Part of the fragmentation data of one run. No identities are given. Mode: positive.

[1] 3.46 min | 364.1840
mz,intensity
84.048,344
108.085,568
112.114,408
114.092,344
121.038,297
135.082,321
151.080,302
154.084,481
154.093,527
158.098,284
163.096,312
186.090,444
196.140,279
204.115,343
205.086,281
205.108,389
236.128,618
264.128,410
266.148,289
282.131,633
282.144,452
305.150,289
330.253,293
335.173,279
346.200,620
347.158,336
347.233,279
364.188,999

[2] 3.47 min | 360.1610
mz,intensity
70.063,444
70.069,219
106.064,163
112.110,219
116.071,217
119.051,163
120.082,999
121.073,198
126.093,168
127.046,155
144.064,168
150.091,213
150.099,176
153.136,157
162.127,178
178.095,232
188.106,168
201.068,170
213.124,840
217.128,255
217.135,191
222.148,193
223.161,204
261.124,187
261.135,310
278.100,264
303.138,198
343.129,191

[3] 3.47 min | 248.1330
mz,intensity
77.042,128
107.065,128
120.085,148
121.082,118
122.096,162
132.085,89
134.092,123
135.106,89
150.093,999
151.065,117
151.125,250
160.113,254
166.086,782
166.096,187
166.120,90
167.084,363
167.120,113
172.112,106
173.118,210
173.128,131
174.124,113
185.109,98
202.153,336
202.165,370
203.159,101
203.172,222
212.139,146
230.159,233

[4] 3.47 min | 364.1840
mz,intensity
84.048,251
112.112,999
112.120,308
130.056,419
154.087,362
156.106,353
182.090,246
205.078,267
207.110,270
214.143,263
220.104,353
234.115,251
234.125,304
235.152,327
238.146,305
240.983,316
247.073,249
247.172,267
247.189,484
282.100,293
282.140,925
283.130,468
318.213,325
346.143,518
346.217,267
347.151,370
347.208,288
364.187,545

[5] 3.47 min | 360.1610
mz,intensity
70.063,418
70.068,194
97.031,228
100.077,179
102.061,295
112.109,410
116.073,220
120.081,999
123.083,265
126.096,139
134.097,318
135.080,288
135.099,190
159.120,169
188.101,153
213.121,508
217.129,239
218.142,292
228.115,235
240.144,141
261.122,263
261.175,173
263.114,265
278.103,254
305.197,143
342.201,173
343.158,160
344.229,233

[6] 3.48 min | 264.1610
mz,intensity
55.053,34
79.056,114
81.069,50
81.079,32
83.088,106
91.057,71
96.082,37
112.113,999
112.120,176
113.116,71
118.068,37
125.076,34
136.080,33
147.045,38
149.106,37
158.099,40
161.095,32
164.069,43
164.078,39
172.110,31
182.083,35
182.117,31
183.075,51
183.116,37
218.166,31
246.150,31
246.186,45
264.163,57

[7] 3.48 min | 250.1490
mz,intensity
95.078,53
111.037,48
120.086,53
122.097,173
134.098,892
135.104,999
136.103,66
136.113,159
146.099,43
150.091,110
159.102,234
159.114,50
160.113,189
162.095,57
165.020,50
168.105,51
169.097,137
174.127,197
175.123,58
176.137,43
190.157,130
190.164,78
221.167,54
232.140,43
232.177,234
233.128,48
233.171,95
250.145,61

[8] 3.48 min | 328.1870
mz,intensity
70.063,183
70.067,127
79.060,157
96.056,194
98.098,184
109.067,168
109.104,122
111.080,148
112.112,999
112.117,402
113.063,140
114.094,236
123.078,189
125.062,156
126.129,173
139.073,146
140.138,173
160.099,122
163.046,223
169.133,295
170.116,139
200.148,140
208.103,136
210.107,136
215.140,188
217.109,152
246.161,318
321.063,190

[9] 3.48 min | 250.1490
mz,intensity
67.057,35
83.064,132
107.049,58
122.096,91
123.089,39
133.076,58
134.096,681
135.104,999
136.108,108
136.117,124
145.092,39
146.095,87
147.097,36
150.092,96
151.081,75
158.100,40
159.104,241
159.111,78
160.109,102
160.116,56
169.096,107
169.104,102
174.127,320
190.122,38
190.155,83
192.135,45
221.163,46
232.170,387

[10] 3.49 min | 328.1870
mz,intensity
70.066,209
96.089,86
100.059,63
100.113,70
109.065,139
112.076,133
112.114,999
113.058,89
114.094,105
123.083,69
124.079,65
139.074,111
150.092,93
169.127,78
182.119,63
184.137,89
197.107,91
217.107,150
232.141,78
239.063,77
246.101,64
246.113,84
247.138,79
252.154,64
282.218,72
310.149,88
311.186,85
328.188,144

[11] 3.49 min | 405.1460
mz,intensity
112.112,173
121.031,319
147.083,216
190.096,170
196.136,184
216.137,184
222.150,196
223.912,179
225.066,158
227.093,187
229.136,176
230.082,170
245.068,213
246.041,222
261.106,167
264.193,222
273.132,999
273.143,249
275.070,193
288.100,213
294.216,228
307.178,271
323.130,176
323.167,164
324.154,216
335.099,280
384.073,297
388.230,279

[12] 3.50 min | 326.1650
mz,intensity
86.063,64
109.101,394
111.076,63
112.113,999
113.116,81
114.091,275
114.099,143
123.078,94
130.052,74
135.081,152
138.091,61
152.106,156
152.114,63
153.092,69
156.102,79
170.120,374
180.094,61
180.105,197
184.144,78
188.136,63
190.134,77
208.147,63
227.138,86
239.102,61
245.157,150
308.183,156
308.225,104
326.168,67

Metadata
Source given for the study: cover crops
Study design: Root exudates of about 19 cover crop species were profiled by untapped LC-MS/MS in data-dependent acquisition mode. Each species has about three replicates, alongside pooled QC and blank samples. The design supports comparing exudate profiles between species.
Preparation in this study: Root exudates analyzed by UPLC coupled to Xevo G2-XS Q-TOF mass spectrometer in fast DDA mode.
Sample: material: root exudate
Project: CoverCrop RootExudates LCMS/MS DDA
Tags: cover crops
